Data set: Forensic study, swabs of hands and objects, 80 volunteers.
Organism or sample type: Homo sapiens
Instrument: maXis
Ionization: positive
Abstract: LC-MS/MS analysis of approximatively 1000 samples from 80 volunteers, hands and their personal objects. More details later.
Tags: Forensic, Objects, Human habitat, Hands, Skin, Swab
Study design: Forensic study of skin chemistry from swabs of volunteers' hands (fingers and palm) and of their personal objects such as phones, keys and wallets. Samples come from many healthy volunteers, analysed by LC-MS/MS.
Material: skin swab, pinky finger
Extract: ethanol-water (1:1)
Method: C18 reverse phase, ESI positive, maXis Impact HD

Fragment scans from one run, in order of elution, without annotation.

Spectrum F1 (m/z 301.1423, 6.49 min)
mzs = [107.0856, 108.0897, 112.0816, 213.0379, 257.0527, 259.9836, 264.2253, 267.1577, 279.1224, 301.1459]
intensities = [56, 46, 51, 35, 47, 57, 46, 38, 60, 100]

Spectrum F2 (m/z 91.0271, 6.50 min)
mzs = [79.0140, 82.5341, 88.0222, 89.0191]
intensities = [53, 44, 100, 42]

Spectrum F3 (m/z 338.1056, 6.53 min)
mzs = [82.0238, 152.1154, 177.0253, 200.0294, 205.0144, 207.0656, 247.1362, 261.0842, 298.9305, 313.1952]
intensities = [81, 73, 76, 100, 73, 81, 76, 97, 81, 73]

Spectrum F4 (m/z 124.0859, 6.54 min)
mzs = [107.0650, 108.9429, 115.9938, 124.0870]
intensities = [38, 28, 19, 100]

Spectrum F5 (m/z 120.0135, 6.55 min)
mzs = [84.9631, 102.9726, 120.0156]
intensities = [65, 55, 100]

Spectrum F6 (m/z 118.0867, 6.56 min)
mzs = [110.4336, 112.9715, 118.0846]
intensities = [32, 21, 100]

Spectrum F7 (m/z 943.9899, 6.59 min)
mzs = [156.0361, 265.1016, 271.1003, 287.1566, 393.4664, 459.0948, 496.1282, 762.2198, 788.6736, 944.0004]
intensities = [22, 25, 21, 22, 27, 23, 20, 24, 26, 100]

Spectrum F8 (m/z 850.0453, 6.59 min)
mzs = [125.0316, 228.9155, 284.0558, 563.9950, 584.4476, 675.8466, 678.9509, 807.9998, 808.9861, 850.0413]
intensities = [17, 14, 15, 15, 14, 16, 16, 100, 17, 18]

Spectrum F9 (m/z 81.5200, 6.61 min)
mzs = [79.0140, 79.0168]
intensities = [100, 58]

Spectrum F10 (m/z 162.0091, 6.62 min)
mzs = [116.9678, 119.9467, 125.9820, 133.9767, 144.0009, 162.0121]
intensities = [46, 46, 47, 8, 100, 47]

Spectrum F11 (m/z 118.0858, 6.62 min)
mzs = [83.5086, 92.1444, 118.0849]
intensities = [9, 19, 100]

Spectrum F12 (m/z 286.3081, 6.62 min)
mzs = [142.9461, 157.0683, 167.1121, 232.0241, 245.1463, 246.2181, 253.1568, 266.9854, 284.3407, 286.3071]
intensities = [21, 21, 26, 15, 17, 19, 20, 15, 18, 100]

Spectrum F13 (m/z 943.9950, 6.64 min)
mzs = [215.1640, 321.0323, 404.8006, 432.8928, 479.3058, 638.1147, 831.3797, 848.4208, 864.8337, 942.4948]
intensities = [100, 82, 73, 84, 78, 74, 65, 69, 64, 80]

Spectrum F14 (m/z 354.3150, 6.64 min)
mzs = [113.0813, 117.0817, 187.9290, 195.0506, 228.1253, 266.1512, 314.2964, 314.3394, 331.3019, 337.2166]
intensities = [43, 53, 53, 45, 44, 42, 45, 47, 100, 52]

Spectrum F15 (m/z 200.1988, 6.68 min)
mzs = [135.9396, 158.9659, 176.9723, 177.1098, 177.9707, 178.9931, 183.1015, 183.1338, 191.0842, 200.1984]
intensities = [21, 25, 32, 35, 21, 41, 23, 28, 28, 100]

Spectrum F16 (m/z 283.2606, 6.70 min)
mzs = [85.0598, 101.0631, 121.9210, 135.0095, 140.0612, 169.0864, 183.0935, 185.1489, 247.2342, 272.0537]
intensities = [83, 95, 91, 83, 75, 100, 85, 80, 92, 79]

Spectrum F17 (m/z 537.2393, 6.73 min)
mzs = [123.1156, 148.0508, 177.9865, 237.1052, 252.9321, 302.9753, 322.1801, 452.1569, 516.2666, 537.2359]
intensities = [45, 64, 51, 46, 43, 43, 45, 59, 55, 100]

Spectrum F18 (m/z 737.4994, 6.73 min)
mzs = [291.0977, 311.7506, 337.1085, 351.1786, 468.7668, 576.4825, 678.7692, 691.6060, 735.6483, 737.4965]
intensities = [39, 29, 79, 27, 29, 27, 27, 32, 30, 100]

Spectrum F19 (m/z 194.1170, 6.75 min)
mzs = [78.9846, 97.9892, 101.0650, 108.9614, 116.0022, 119.0580, 135.0093, 171.9597, 173.1086, 194.1199]
intensities = [61, 63, 55, 37, 46, 32, 48, 39, 64, 100]

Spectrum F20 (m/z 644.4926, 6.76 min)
mzs = [134.1008, 169.1896, 177.1130, 257.1766, 280.0226, 321.1781, 338.1039, 393.8920, 585.8799, 627.4752]
intensities = [75, 91, 100, 71, 71, 87, 97, 81, 72, 91]

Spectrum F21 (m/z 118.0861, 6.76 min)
mzs = [85.5076, 93.7137, 118.0847]
intensities = [23, 4, 100]

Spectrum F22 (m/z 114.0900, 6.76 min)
mzs = [102.0125, 107.9346, 114.0880]
intensities = [45, 22, 100]

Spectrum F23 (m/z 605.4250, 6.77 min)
mzs = [84.9645, 168.1005, 251.1273, 337.9438, 382.1574, 416.2436, 578.1503, 584.9479, 603.4288, 605.4269]
intensities = [13, 9, 8, 7, 9, 7, 9, 8, 10, 100]

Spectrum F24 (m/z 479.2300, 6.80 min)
mzs = [263.1324, 310.1224, 377.9987, 385.2293, 412.8556, 413.1100, 424.1280, 432.2093, 432.2357, 479.2345]
intensities = [46, 44, 37, 32, 37, 30, 32, 35, 33, 100]

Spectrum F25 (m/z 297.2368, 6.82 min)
mzs = [123.1179, 167.1403, 199.1362, 216.0514, 221.1566, 235.2354, 249.9723, 273.0184, 280.1128, 297.2394]
intensities = [20, 18, 26, 42, 27, 26, 17, 34, 33, 100]

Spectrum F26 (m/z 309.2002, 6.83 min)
mzs = [159.0050, 193.1894, 210.7950, 233.1670, 261.1033, 267.1901, 286.1738, 293.1194, 301.8692, 307.2220]
intensities = [75, 100, 74, 65, 65, 64, 83, 68, 76, 72]

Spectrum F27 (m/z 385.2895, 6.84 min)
mzs = [140.0753, 275.7911, 325.2167, 325.3422, 326.9578, 332.2214, 349.1478, 377.6547, 383.2672, 383.3432]
intensities = [67, 88, 75, 76, 83, 66, 63, 84, 91, 100]

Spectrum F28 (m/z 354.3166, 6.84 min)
mzs = [95.0211, 129.0686, 212.8608, 313.2983, 322.0946, 331.2166, 331.2996, 332.2987, 333.2965, 349.2927]
intensities = [47, 42, 40, 45, 52, 43, 100, 47, 36, 54]

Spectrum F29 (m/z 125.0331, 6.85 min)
mzs = [84.9602, 110.8998, 111.0401, 125.0317]
intensities = [64, 78, 100, 70]

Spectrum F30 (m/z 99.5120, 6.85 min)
mzs = [88.0016, 88.0221, 98.0051]
intensities = [59, 100, 62]
